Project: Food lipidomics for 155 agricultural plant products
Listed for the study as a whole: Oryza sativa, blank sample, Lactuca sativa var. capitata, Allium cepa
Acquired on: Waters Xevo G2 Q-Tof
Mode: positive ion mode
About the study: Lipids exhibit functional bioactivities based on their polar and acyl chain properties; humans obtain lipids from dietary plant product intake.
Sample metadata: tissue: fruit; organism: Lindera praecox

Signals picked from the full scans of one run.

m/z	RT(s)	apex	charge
756.540	407	3.0e2	-
699.498	407	2.8e2	-
750.689	407	7.2e2	1
427.373	407	5.4e2	-
199.169	407	4.4e2	-
1085.851	407	3.9e2	-
685.608	407	3.1e2	-
759.565	407	6.7e2	-
149.019	407	5.5e2	-
783.579	407	4.5e2	-
452.497	407	3.4e2	-
871.719	407	3.3e2	-
149.932	408	9.0e2	-
169.127	408	5.9e2	-
326.307	408	5.9e2	-
782.524	408	3.0e2	-
451.483	408	6.7e2	-
671.645	408	6.4e2	-
1467.025	408	5.6e2	-
219.176	408	3.1e2	-
688.480	408	1.0e3	-
697.484	408	6.7e2	-
863.692	408	5.1e2	-
125.109	408	4.1e2	-
468.512	408	6.3e2	-
1471.924	408	5.9e2	-
190.958	408	5.2e2	-
338.337	408	4.3e2	-
760.578	408	3.4e2	-
862.688	408	3.1e2	-
599.509	409	1.0e3	-
695.480	409	8.9e2	-
170.128	409	8.3e2	-
696.468	409	4.6e2	-
183.150	409	4.5e2	-
713.614	409	2.9e2	-
710.682	409	2.8e2	-
870.699	409	5.1e2	-
207.160	409	2.9e2	-
673.614	410	4.0e2	-
114.094	410	3.7e2	-
910.744	410	8.8e2	-
147.932	410	8.2e2	-
149.929	410	6.4e2	-
171.156	410	4.0e2	-
169.133	411	6.6e2	-
812.677	411	6.4e2	-
718.539	411	5.0e2	-
713.484	411	4.3e2	-
111.095	411	3.5e2	-
338.348	411	3.2e2	-
397.387	411	3.2e2	-
1037.846	411	3.0e2	-
813.661	411	2.9e2	-
635.594	411	2.9e2	-
935.311	412	7.3e2	-
1040.781	412	6.3e2	-
251.181	412	3.5e2	-
936.274	412	3.2e2	-
1040.795	412	8.5e2	-
907.139	412	8.1e2	-
906.472	412	4.9e2	-
934.281	412	3.9e2	-
913.203	412	3.6e2	-
279.157	412	3.1e2	-
301.214	413	3.9e2	-
953.270	413	3.0e2	-
997.118	413	2.8e2	-
575.555	414	4.0e2	-
183.152	414	2.9e2	-
296.259	415	1.0e3	-
149.933	415	6.6e2	-
864.623	415	5.8e2	1
599.491	416	5.5e2	-
712.516	416	5.4e2	-
927.773	416	3.2e2	-
732.547	416	2.9e2	-
1441.993	416	8.9e2	-
171.146	416	4.8e2	-
885.564	416	4.0e2	-
125.109	417	5.3e2	-
774.596	417	4.8e2	-
689.496	417	4.2e2	-
391.282	417	1.3e3	-
575.500	417	1.3e3	-
149.928	417	8.2e2	-
603.552	417	7.3e2	-
873.601	417	5.7e2	-
338.341	417	4.9e2	-
645.581	417	2.9e2	-
886.770	417	4.5e2	-
1471.940	417	4.3e2	-
1075.881	417	3.0e2	-
719.467	417	3.0e2	-
1449.976	418	1.1e3	-
644.595	418	8.0e2	-
695.459	418	8.0e2	-
689.484	418	7.8e2	-
673.473	418	6.7e2	1
111.091	418	5.5e2	-
